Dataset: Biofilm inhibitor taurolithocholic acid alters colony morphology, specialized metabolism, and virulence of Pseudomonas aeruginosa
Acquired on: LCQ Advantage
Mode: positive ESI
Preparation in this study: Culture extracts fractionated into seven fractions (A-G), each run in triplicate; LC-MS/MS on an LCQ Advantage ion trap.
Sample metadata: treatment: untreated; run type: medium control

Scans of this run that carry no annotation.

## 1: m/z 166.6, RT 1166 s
Ion m/z	166.8	152.4	151.6	149.6	148.7	137.7	122.7	119.6	80.6
INTENSITY	100	12	3	7	57	3	3	5	3

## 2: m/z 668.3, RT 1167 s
Ion m/z	648.9	632.8	558.8	545.6	453.6	444.9	384.5	377.8
INTENSITY	25	7	100	38	11	13	16	30

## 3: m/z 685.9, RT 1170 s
Ion m/z	685.8	667.5	445.8	430.8	429.7	428.8	360.5	359.7	358.6	357.9	356.9	356.0	354.9	298.5	284.8
INTENSITY	25	6	5	98	96	100	12	11	20	11	6	16	20	5	5

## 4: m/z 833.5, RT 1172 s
Ion m/z	824.0	815.7	788.9	788.2	787.3	768.5	687.9	678.8	577.7	576.8	553.1	534.1	503.8	502.5	428.8	402.0	387.1	372.5	360.5	355.8	354.8	326.1	298.5	297.7	284.5	282.2	268.9	266.8
INTENSITY	13	31	7	11	7	10	18	16	18	13	15	17	51	7	19	7	17	7	8	47	100	7	27	21	28	13	7	11

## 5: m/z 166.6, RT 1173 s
Ion m/z	166.8	165.0	152.4	151.2	149.6	148.8	148.1	138.8	134.4	122.5	120.9	119.9
INTENSITY	100	4	5	6	12	69	14	14	3	8	7	4

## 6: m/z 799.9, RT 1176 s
Ion m/z	799.8	753.9	742.0	739.6	728.8	725.2	688.1	635.3	591.9	515.9	459.2	409.1
INTENSITY	59	25	100	33	37	16	31	51	8	53	25	33

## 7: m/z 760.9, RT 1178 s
Ion m/z	760.7	742.6	505.9	504.7	503.7	502.7	431.7	430.7	429.8	428.8	371.0	360.5	359.4	358.3	356.9	355.8	314.7	301.6	300.5	299.4	298.4	283.8	282.8	281.9	280.9	268.8	266.7
INTENSITY	4	12	12	100	34	39	9	40	23	23	7	6	11	14	7	5	6	9	38	31	68	5	9	9	13	8	5

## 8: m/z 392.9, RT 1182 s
Ion m/z	280.6	279.7	278.7	261.4	260.6	260.0	167.7	166.6	150.8	149.9	148.9	112.6
INTENSITY	9	100	49	45	17	11	17	25	6	36	68	5

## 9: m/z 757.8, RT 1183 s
Ion m/z	757.9	638.4	596.8	502.7	429.2	428.6	414.6	358.5	357.8	355.2	351.8	298.5	297.8	297.1	284.7	282.5	280.8
INTENSITY	5	4	5	90	5	41	13	21	5	7	4	100	11	5	9	14	15

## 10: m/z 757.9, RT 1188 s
Ion m/z	758.0	502.7	428.7	414.6	358.4	354.5	298.4	296.9	284.7	282.6	280.8	266.8
INTENSITY	7	72	53	8	21	4	100	6	7	8	10	9

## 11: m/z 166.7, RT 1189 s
Ion m/z	166.8	165.0	149.7	148.7	139.0	134.5	120.8	119.9	106.6	104.7	83.7	67.6
INTENSITY	100	6	6	43	2	6	17	4	5	4	3	4

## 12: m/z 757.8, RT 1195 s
Ion m/z	724.8	502.6	428.7	414.6	358.3	354.8	312.7	298.3	282.3	281.1	268.7
INTENSITY	10	49	44	6	25	8	5	100	9	14	4

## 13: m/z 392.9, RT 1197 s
Ion m/z	280.7	279.7	278.7	277.9	262.6	261.4	260.3	258.4	167.7	166.6	149.8	148.9	112.5
INTENSITY	7	100	84	5	8	61	33	5	5	39	36	71	9

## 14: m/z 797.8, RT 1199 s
Ion m/z	795.8	774.6	700.3	590.2	552.4
INTENSITY	100	95	56	58	32

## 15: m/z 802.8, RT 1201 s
Ion m/z	793.7	787.7	785.8	784.4	759.7	758.7	756.0	692.9	691.1	674.2	661.1	645.5	644.7	641.0	629.4	628.7	608.0	545.7	502.9	430.3	413.0
INTENSITY	11	17	14	100	41	5	10	18	11	17	17	21	9	13	8	77	34	32	22	25	5

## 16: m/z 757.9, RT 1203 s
Ion m/z	757.8	724.6	502.7	428.7	414.7	358.3	354.7	298.4	282.5	280.8	266.7
INTENSITY	9	4	81	53	8	23	9	100	15	10	11

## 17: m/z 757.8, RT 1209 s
Ion m/z	502.7	428.7	428.1	414.6	358.4	354.8	298.5	297.6	280.8	266.7	265.0
INTENSITY	76	37	5	12	20	8	100	7	9	8	5

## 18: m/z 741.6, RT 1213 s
Ion m/z	741.9	724.1	712.7	692.6	513.7	367.4
INTENSITY	16	63	100	84	48	36

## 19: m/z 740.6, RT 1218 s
Ion m/z	740.8	729.6	725.7	695.6	694.7	677.5	641.8	624.7	623.8	614.4	613.1	583.0	581.9	552.6	510.8	363.1
INTENSITY	39	25	22	22	40	5	40	6	18	24	100	24	61	18	43	44

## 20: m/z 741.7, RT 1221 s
Ion m/z	723.7	714.8	705.1	619.2	609.7	593.3	582.8	470.6	428.8
INTENSITY	32	35	44	26	52	90	100	37	68

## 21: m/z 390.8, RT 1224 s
Ion m/z	278.6	260.4	166.7	148.8	112.6
INTENSITY	90	23	41	100	4

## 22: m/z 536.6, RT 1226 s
Ion m/z	526.3	519.8	518.7	517.6	506.5	503.7	491.8	479.4	477.8	475.9	458.7	454.3	424.8	423.5	412.4	410.4	409.3	404.9	394.9	392.0	390.8	367.7	360.0	358.2	298.4	297.5	293.6	276.7
INTENSITY	9	27	100	17	9	31	6	9	9	8	15	14	14	58	10	19	29	6	8	18	10	9	7	12	41	20	10	8

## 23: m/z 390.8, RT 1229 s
Ion m/z	278.6	278.0	260.4	166.6	148.8	112.6
INTENSITY	73	7	18	62	100	4

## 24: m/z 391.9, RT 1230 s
Ion m/z	278.7	277.8	260.4	259.0	166.6	148.9	112.6
INTENSITY	100	7	74	6	34	81	7

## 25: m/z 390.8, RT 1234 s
Ion m/z	278.6	260.4	166.6	148.8
INTENSITY	90	19	53	100

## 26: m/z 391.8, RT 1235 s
Ion m/z	278.6	260.6	259.9	166.7	148.8	112.5
INTENSITY	100	30	29	30	69	6

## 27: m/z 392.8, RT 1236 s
Ion m/z	280.6	279.7	278.7	277.9	261.4	260.6	260.0	258.6	167.7	166.6	149.8	148.8
INTENSITY	7	97	66	4	68	23	10	4	25	38	47	100

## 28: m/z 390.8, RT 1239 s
Ion m/z	278.6	260.3	166.7	148.8
INTENSITY	92	31	54	100

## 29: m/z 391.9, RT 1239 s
Ion m/z	278.6	260.4	259.7	166.7	149.7	148.9	112.5
INTENSITY	100	50	10	33	4	73	11

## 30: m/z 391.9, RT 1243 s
Ion m/z	278.6	277.8	260.4	259.4	166.6	148.9	112.5
INTENSITY	100	5	63	6	26	74	7

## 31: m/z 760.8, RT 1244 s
Ion m/z	759.0	742.5	505.6	504.7	503.7	502.8	448.2	431.8	430.8	429.7	428.7	416.7	374.7	359.6	358.6	354.7	300.6	299.6	298.5	297.4	284.5	282.9	281.8	280.9	266.8
INTENSITY	9	16	13	100	45	21	5	6	45	22	36	6	5	6	10	8	49	42	73	9	6	13	5	15	6

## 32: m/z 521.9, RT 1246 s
Ion m/z	522.0	513.4	504.6	503.0	476.2	447.4	434.1	409.6	395.6	351.1	333.7	327.9	301.5	300.3	299.4	298.2	239.4	181.0
INTENSITY	17	17	7	5	5	6	5	100	51	7	8	4	6	11	5	26	7	7

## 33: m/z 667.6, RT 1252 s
Ion m/z	667.8	593.7	562.7	509.8	405.9
INTENSITY	100	17	46	46	34

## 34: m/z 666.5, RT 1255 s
Ion m/z	653.2	649.1	637.5	610.3	591.7	462.7	394.6
INTENSITY	52	27	99	34	95	63	100

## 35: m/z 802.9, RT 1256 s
Ion m/z	784.7	769.6	742.1	737.2	731.0	717.2	623.7	599.7	412.9
INTENSITY	12	48	45	50	78	7	14	27	100

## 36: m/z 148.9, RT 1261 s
Ion m/z	148.9	136.4	134.5	131.6	130.1	122.0	120.8	116.6	104.8	99.7	86.7	85.7	72.5
INTENSITY	100	3	10	2	2	2	5	6	2	1	1	1	6

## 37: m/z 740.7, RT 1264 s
Ion m/z	740.8	725.5	671.5	652.2	644.9	583.3	582.0	561.1	527.7	348.7
INTENSITY	31	12	26	4	100	21	24	15	13	8

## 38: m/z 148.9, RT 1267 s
Ion m/z	148.8	138.9	134.5	131.6	130.7	121.4	116.5	107.1	104.7	103.6	100.8	85.7
INTENSITY	100	4	10	10	5	2	8	1	1	1	3	3

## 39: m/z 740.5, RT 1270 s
Ion m/z	725.8	722.2	685.2	684.5	676.7	661.7	641.0	628.0	623.0	582.8	577.7	574.7
INTENSITY	88	26	13	51	100	94	89	33	85	40	26	26

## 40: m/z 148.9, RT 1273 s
Ion m/z	148.8	134.4	130.6	129.9	123.6	120.9	116.6	115.0	62.5
INTENSITY	100	4	2	3	1	8	2	1	2

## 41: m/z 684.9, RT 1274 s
Ion m/z	684.8	429.7	428.8	372.0	359.6	358.4	355.7	354.8
INTENSITY	7	50	100	4	12	19	7	8

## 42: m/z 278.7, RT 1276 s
Ion m/z	278.7	269.3	261.7	260.8	259.7	228.4	204.5	180.5	166.6	148.8
INTENSITY	41	10	11	16	8	4	100	5	42	21

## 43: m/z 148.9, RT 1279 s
Ion m/z	148.8	134.4	130.8	120.8	116.4	106.9	104.3	85.5	72.6
INTENSITY	100	5	6	4	9	2	2	3	2

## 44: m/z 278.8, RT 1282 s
Ion m/z	278.8	260.7	246.5	222.6	204.5	200.7	186.3	166.5	148.8
INTENSITY	37	17	18	11	100	8	4	92	11

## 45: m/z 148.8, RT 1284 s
Ion m/z	148.8	134.5	130.6	122.6	121.8	120.8	116.5	90.5	85.8
INTENSITY	100	5	17	3	2	8	7	6	2

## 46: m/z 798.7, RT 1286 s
Ion m/z	798.9	781.8	755.2	713.9	712.9	684.9	601.2	556.1
INTENSITY	13	46	29	76	100	83	11	15

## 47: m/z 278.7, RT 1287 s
Ion m/z	278.7	263.6	261.5	260.7	249.9	240.2	220.7	204.6	203.9	176.1	167.7	166.7	149.0
INTENSITY	12	8	7	16	16	5	9	100	5	5	5	91	48

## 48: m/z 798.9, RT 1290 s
Ion m/z	799.1	775.9	770.6	755.9	742.3	727.8	717.9	601.0	593.9	206.5
INTENSITY	85	15	7	5	31	100	12	6	35	22

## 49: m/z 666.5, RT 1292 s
Ion m/z	649.0	631.1	622.3	606.7	591.6	561.6	524.3	437.9	396.5
INTENSITY	100	7	11	5	22	6	20	7	26

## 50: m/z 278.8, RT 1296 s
Ion m/z	278.9	265.1	260.7	246.6	220.4	206.4	204.5	166.6	149.4	148.7
INTENSITY	10	13	24	6	4	10	100	37	5	37

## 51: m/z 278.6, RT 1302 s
Ion m/z	278.8	264.5	260.8	245.6	204.5	203.4	166.5	148.8	147.7	139.8	126.6
INTENSITY	62	11	29	18	100	10	66	71	8	8	6
